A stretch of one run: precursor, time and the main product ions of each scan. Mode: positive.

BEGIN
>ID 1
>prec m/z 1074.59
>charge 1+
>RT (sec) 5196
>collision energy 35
385.43: 18.90
483.47: 10.35
510.34: 17.54
676.87: 20.25
713.92: 27.42
747.30: 100.00
881.71: 20.26
1003.39: 25.22
1013.03: 10.37
1056.68: 65.92
END

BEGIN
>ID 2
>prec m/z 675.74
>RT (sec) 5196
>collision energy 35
214.97: 17.07
244.18: 15.21
254.72: 12.06
309.27: 8.31
321.46: 20.86
327.04: 14.62
336.37: 30.86
366.20: 32.15
379.24: 14.58
381.27: 16.46
409.11: 8.31
413.48: 18.43
417.55: 8.37
431.31: 31.01
441.17: 15.34
455.73: 19.15
459.18: 11.58
481.36: 15.97
494.56: 16.50
514.01: 8.93
517.29: 27.22
543.32: 24.15
568.06: 11.57
584.35: 8.33
587.53: 11.50
589.61: 10.89
591.47: 27.76
616.39: 7.97
617.17: 23.60
625.46: 12.66
629.91: 42.29
638.48: 32.57
639.64: 25.81
644.33: 11.08
657.15: 100.00
658.77: 16.53
END

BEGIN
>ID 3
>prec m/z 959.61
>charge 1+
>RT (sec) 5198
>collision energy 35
339.43: 10.89
462.18: 14.51
480.10: 100.00
603.24: 4.00
852.05: 3.31
885.12: 3.72
912.54: 3.07
END

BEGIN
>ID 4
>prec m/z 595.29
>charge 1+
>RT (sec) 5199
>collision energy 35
207.44: 9.14
217.02: 17.55
237.18: 8.52
316.10: 9.52
326.39: 8.47
327.29: 7.48
335.19: 14.06
336.36: 65.62
351.24: 9.66
354.50: 7.50
398.64: 7.48
399.29: 10.75
408.34: 7.34
423.38: 8.86
454.32: 9.15
468.01: 9.80
470.57: 7.19
472.83: 9.28
498.45: 22.14
506.35: 13.78
514.83: 11.41
522.35: 9.86
523.85: 7.92
532.49: 20.46
533.27: 13.81
537.58: 7.20
538.54: 12.34
542.37: 37.79
547.44: 10.71
549.95: 18.52
556.96: 16.03
558.25: 15.93
560.20: 32.25
568.21: 10.75
578.09: 100.00
582.40: 41.94
END

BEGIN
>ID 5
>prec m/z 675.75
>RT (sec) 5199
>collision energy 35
253.09: 9.25
288.09: 8.04
299.18: 9.98
309.10: 14.78
321.46: 28.03
339.19: 14.09
347.21: 18.95
381.18: 25.12
397.29: 8.62
405.19: 7.50
450.52: 12.35
461.29: 26.37
468.23: 7.04
480.44: 7.43
503.22: 8.00
527.26: 9.25
551.45: 15.98
573.24: 8.27
585.18: 68.07
601.32: 11.19
607.99: 6.82
609.21: 29.83
613.15: 12.32
617.16: 50.54
619.24: 13.61
625.83: 12.93
629.04: 26.22
631.46: 17.11
632.87: 9.30
639.79: 31.64
643.35: 26.34
644.28: 28.00
652.65: 18.44
657.42: 100.00
658.55: 51.32
659.33: 6.22
END

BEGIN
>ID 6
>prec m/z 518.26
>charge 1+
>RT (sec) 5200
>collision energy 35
184.02: 57.37
253.17: 7.22
254.19: 6.94
457.19: 68.75
459.58: 4.91
460.95: 6.64
475.22: 100.00
487.11: 15.61
498.59: 4.79
499.81: 12.94
500.44: 93.21
508.68: 7.88
END

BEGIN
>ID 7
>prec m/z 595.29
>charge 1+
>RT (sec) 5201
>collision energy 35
243.28: 9.96
261.11: 8.18
298.96: 4.25
315.04: 5.03
333.37: 6.98
335.38: 100.00
347.36: 6.16
351.14: 3.70
353.38: 5.18
391.25: 6.60
407.21: 4.26
414.85: 5.98
425.21: 4.14
443.39: 17.32
448.23: 3.56
449.53: 3.60
453.51: 10.06
463.36: 3.73
487.08: 6.83
505.42: 9.38
507.30: 7.92
509.12: 5.18
523.31: 25.71
528.21: 5.14
531.44: 82.57
534.32: 5.11
535.34: 9.37
541.22: 22.36
548.58: 5.05
549.41: 11.24
558.40: 11.26
559.29: 39.58
565.68: 7.48
567.55: 4.82
576.94: 76.17
577.58: 15.14
END

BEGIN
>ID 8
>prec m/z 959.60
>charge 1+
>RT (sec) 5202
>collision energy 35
339.44: 15.95
433.51: 5.41
462.20: 5.02
469.37: 7.84
480.24: 100.00
518.51: 6.10
770.09: 8.64
795.94: 4.53
813.48: 7.21
841.56: 3.61
880.10: 3.92
896.12: 6.74
897.89: 9.75
913.14: 6.97
917.21: 3.16
941.21: 4.76
END

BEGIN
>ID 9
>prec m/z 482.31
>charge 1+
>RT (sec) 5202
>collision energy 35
339.32: 12.13
340.38: 13.32
341.29: 37.11
421.21: 4.92
462.24: 4.20
464.13: 100.00
END

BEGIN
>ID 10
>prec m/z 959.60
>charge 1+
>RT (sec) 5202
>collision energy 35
339.18: 8.11
340.16: 27.66
462.47: 18.99
479.65: 16.63
480.28: 93.99
481.22: 100.00
520.45: 6.82
678.19: 8.47
691.92: 9.41
731.24: 10.54
739.31: 19.70
899.19: 11.04
928.19: 6.35
943.82: 4.26
END

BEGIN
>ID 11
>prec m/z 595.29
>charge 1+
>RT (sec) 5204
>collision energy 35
234.98: 3.27
242.79: 10.33
251.32: 4.16
261.02: 3.64
267.26: 3.74
298.92: 9.27
325.36: 3.82
333.21: 4.87
335.35: 100.00
351.29: 6.01
369.42: 5.50
379.32: 5.05
405.34: 6.18
406.01: 3.97
409.50: 3.83
415.35: 11.14
433.46: 3.59
443.29: 3.73
461.24: 3.03
503.30: 5.13
505.19: 11.29
521.30: 3.81
523.31: 24.05
531.33: 56.40
532.27: 5.17
541.12: 25.59
547.52: 3.66
548.58: 4.03
559.14: 19.03
562.96: 7.49
572.36: 3.72
577.15: 70.31
578.03: 4.80
END

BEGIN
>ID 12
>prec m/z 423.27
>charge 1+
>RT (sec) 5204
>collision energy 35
135.00: 4.93
144.90: 11.42
146.97: 7.73
149.05: 3.96
159.03: 5.97
161.01: 9.27
173.11: 9.36
175.06: 6.34
177.06: 4.35
185.10: 5.96
199.09: 4.73
231.21: 3.93
241.12: 14.50
243.19: 22.73
259.15: 23.19
261.23: 64.65
275.15: 4.40
277.26: 7.20
279.19: 36.45
303.20: 4.90
315.32: 16.80
317.45: 3.67
323.30: 3.45
333.25: 9.22
341.40: 5.19
345.27: 15.43
351.35: 8.99
357.28: 10.32
369.31: 34.96
370.37: 4.65
377.26: 6.12
387.30: 43.85
388.36: 17.60
404.69: 8.02
405.33: 100.00
406.47: 14.40
END

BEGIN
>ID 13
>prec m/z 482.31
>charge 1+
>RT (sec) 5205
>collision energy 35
339.36: 16.85
340.50: 20.97
341.34: 49.80
420.34: 3.47
421.10: 7.29
462.18: 4.24
463.67: 20.31
464.29: 100.00
END

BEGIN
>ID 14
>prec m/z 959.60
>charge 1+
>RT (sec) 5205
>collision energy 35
339.27: 6.38
462.21: 61.13
480.19: 100.00
518.02: 7.24
637.01: 8.61
653.42: 7.04
681.22: 4.53
702.54: 11.98
709.30: 4.52
736.85: 4.34
793.54: 3.04
813.26: 3.94
856.52: 3.65
862.45: 21.07
873.21: 7.21
925.57: 23.30
940.95: 8.25
941.98: 12.40
942.70: 5.73
END

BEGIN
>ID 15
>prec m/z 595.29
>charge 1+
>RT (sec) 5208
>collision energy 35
177.00: 3.70
201.24: 3.11
233.14: 7.31
240.12: 4.02
255.10: 3.88
277.17: 6.45
293.56: 3.40
295.26: 3.23
314.83: 4.03
333.26: 3.91
335.29: 89.26
344.91: 3.86
347.26: 4.59
351.30: 7.53
353.33: 3.87
361.19: 3.60
369.16: 4.04
374.97: 10.24
405.35: 6.76
420.98: 4.60
422.30: 5.49
425.53: 3.76
443.20: 5.33
497.36: 4.29
501.17: 9.23
503.53: 15.28
518.91: 3.68
523.31: 34.84
531.44: 41.63
541.18: 23.67
549.41: 3.35
552.83: 5.59
558.62: 9.08
559.24: 24.90
577.15: 100.00
579.33: 3.62
END

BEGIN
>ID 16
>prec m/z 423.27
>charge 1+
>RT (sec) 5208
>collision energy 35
144.95: 6.31
147.03: 6.81
149.01: 6.20
159.06: 8.34
161.09: 9.06
163.06: 5.55
169.05: 3.30
173.08: 9.32
175.00: 4.94
187.17: 5.04
199.04: 3.50
200.99: 3.92
209.11: 3.63
241.23: 17.61
243.18: 15.06
259.04: 18.63
261.22: 53.17
277.27: 6.71
279.19: 27.83
301.29: 3.85
303.34: 6.65
315.26: 11.18
333.37: 12.14
339.42: 3.44
341.34: 7.32
345.37: 12.35
351.37: 11.13
357.31: 10.41
359.36: 5.25
369.28: 27.76
370.40: 4.76
371.37: 5.10
387.30: 34.72
388.31: 22.53
405.27: 100.00
406.36: 23.24
END

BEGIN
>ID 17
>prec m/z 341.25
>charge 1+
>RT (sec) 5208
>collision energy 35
120.99: 4.17
135.06: 5.97
247.11: 8.80
305.23: 5.08
323.23: 100.00
END

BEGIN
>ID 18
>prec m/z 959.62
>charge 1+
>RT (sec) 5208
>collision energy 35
308.63: 6.25
339.17: 8.62
359.31: 6.46
407.26: 16.24
419.26: 9.10
441.57: 5.39
462.23: 13.40
463.10: 7.68
480.09: 100.00
530.83: 4.95
545.59: 19.24
556.67: 6.96
583.33: 14.03
585.42: 7.83
619.90: 19.48
639.26: 5.87
655.15: 11.93
687.41: 5.36
714.65: 10.41
734.93: 8.20
737.20: 7.34
797.53: 16.27
825.47: 8.71
903.73: 14.29
913.30: 16.16
941.57: 6.41
END

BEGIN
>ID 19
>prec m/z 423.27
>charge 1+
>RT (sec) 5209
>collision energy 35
126.95: 4.23
144.81: 6.13
161.11: 3.13
162.14: 3.54
163.03: 3.89
173.05: 6.71
188.33: 3.91
210.04: 3.29
212.92: 4.23
242.02: 4.75
244.14: 8.95
260.27: 7.69
261.08: 7.86
262.13: 29.74
275.97: 3.24
278.08: 4.66
279.16: 4.55
280.30: 14.26
286.29: 3.94
316.40: 8.18
328.35: 4.65
332.30: 3.39
334.25: 4.48
338.27: 3.26
342.34: 7.85
352.55: 13.20
353.42: 11.21
354.32: 5.51
358.37: 6.67
361.34: 3.40
370.39: 18.96
388.41: 58.30
389.49: 21.80
405.47: 73.58
406.45: 100.00
407.46: 8.21
END

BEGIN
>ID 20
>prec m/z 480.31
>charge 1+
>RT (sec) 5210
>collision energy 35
339.36: 73.78
419.19: 7.27
462.20: 100.00
END

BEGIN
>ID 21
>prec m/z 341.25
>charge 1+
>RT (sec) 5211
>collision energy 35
120.92: 5.64
135.03: 4.89
245.09: 3.64
247.30: 8.04
299.23: 3.48
305.21: 3.64
323.21: 100.00
END

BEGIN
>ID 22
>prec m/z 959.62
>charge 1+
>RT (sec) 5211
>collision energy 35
339.11: 13.01
457.47: 15.39
458.20: 8.44
462.44: 31.05
480.32: 100.00
513.22: 26.22
561.51: 8.44
610.35: 24.90
617.58: 5.39
635.56: 20.58
663.29: 21.75
665.24: 19.29
681.16: 7.16
745.67: 10.47
827.45: 14.14
915.21: 5.89
921.67: 7.81
922.94: 31.45
927.08: 14.31
940.75: 21.50
942.52: 20.52
END

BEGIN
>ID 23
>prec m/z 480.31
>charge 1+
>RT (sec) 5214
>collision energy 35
339.32: 73.39
419.18: 7.06
462.22: 100.00
END

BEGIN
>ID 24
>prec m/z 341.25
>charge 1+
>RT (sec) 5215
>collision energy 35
108.96: 3.11
163.05: 5.11
221.11: 12.23
247.13: 4.10
263.23: 4.67
307.26: 7.61
325.29: 100.00
END

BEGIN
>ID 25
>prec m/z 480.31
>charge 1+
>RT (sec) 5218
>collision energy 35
339.34: 76.27
419.22: 7.29
462.16: 100.00
END

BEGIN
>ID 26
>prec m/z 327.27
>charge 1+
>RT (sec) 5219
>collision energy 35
155.98: 3.34
214.16: 4.75
228.16: 5.71
249.93: 7.59
282.24: 7.70
292.19: 4.18
310.19: 100.00
END

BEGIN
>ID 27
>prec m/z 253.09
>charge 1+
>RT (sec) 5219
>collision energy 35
94.82: 3.54
109.03: 3.49
122.99: 3.49
128.96: 9.98
132.84: 3.16
137.01: 3.09
140.87: 3.84
149.02: 3.40
150.91: 100.00
151.93: 4.41
175.03: 3.87
177.04: 4.08
179.07: 6.02
193.08: 3.77
194.78: 5.73
197.05: 13.61
206.94: 9.04
211.04: 7.59
217.07: 5.87
225.18: 17.16
235.12: 41.67
238.05: 18.30
239.11: 3.39
253.01: 45.83
END

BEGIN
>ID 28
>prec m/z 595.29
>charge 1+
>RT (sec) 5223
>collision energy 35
185.08: 12.32
199.23: 27.64
215.26: 25.73
246.10: 11.41
272.12: 14.12
335.23: 28.22
336.36: 83.40
340.12: 18.95
356.74: 31.45
358.09: 10.44
367.49: 14.17
369.46: 13.23
387.29: 10.37
437.30: 12.68
444.66: 18.05
452.24: 12.74
468.49: 10.89
486.39: 12.38
488.40: 31.20
489.55: 10.77
504.34: 11.72
506.33: 16.28
517.36: 11.71
523.23: 17.98
524.20: 29.05
542.35: 35.77
543.17: 10.72
550.31: 19.15
554.52: 21.29
560.08: 85.21
561.27: 12.89
565.31: 16.04
568.05: 23.74
578.02: 100.00
578.66: 36.62
579.35: 14.62
END

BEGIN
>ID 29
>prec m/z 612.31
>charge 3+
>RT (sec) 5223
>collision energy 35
209.10: 23.27
214.92: 13.64
288.91: 37.70
307.15: 17.68
335.45: 41.99
351.31: 15.09
356.71: 33.79
360.19: 19.49
370.78: 32.50
380.24: 17.64
402.09: 20.69
440.08: 13.64
442.05: 13.59
466.45: 22.01
479.21: 53.32
481.46: 30.30
497.49: 28.86
501.37: 50.78
513.39: 18.80
522.90: 19.45
523.96: 25.85
530.74: 13.12
538.32: 13.62
549.14: 13.09
550.30: 24.55
554.56: 17.15
563.36: 17.86
566.89: 23.91
571.27: 56.69
577.26: 51.76
581.05: 27.20
593.32: 70.95
594.08: 100.00
594.91: 65.23
676.65: 14.92
1369.48: 31.05
END

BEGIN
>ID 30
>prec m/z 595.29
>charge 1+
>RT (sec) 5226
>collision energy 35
172.78: 4.55
183.02: 4.74
209.10: 4.92
213.38: 6.29
242.20: 4.36
284.25: 6.74
311.99: 5.50
319.24: 7.44
335.31: 13.16
336.31: 51.32
337.30: 4.73
340.30: 7.84
345.88: 4.34
384.39: 10.83
388.43: 6.10
414.09: 9.41
480.46: 7.65
496.38: 7.23
504.40: 9.05
508.68: 5.73
510.14: 4.38
520.57: 4.21
521.46: 4.32
523.85: 10.74
524.57: 9.16
538.34: 12.81
539.93: 3.96
547.17: 5.20
552.75: 3.95
560.17: 32.54
564.36: 5.72
566.14: 7.64
578.01: 100.00
578.69: 6.87
579.40: 6.24
595.42: 14.84
END

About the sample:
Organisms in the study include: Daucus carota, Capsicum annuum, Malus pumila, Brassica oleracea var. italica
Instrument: LTQ-FT (Thermo Fisher Scientific)
Sample: tissue: shoot; organism: Brassica rapa var. pekinensis; isolate: KDRI2022_SE62_KP005
Title: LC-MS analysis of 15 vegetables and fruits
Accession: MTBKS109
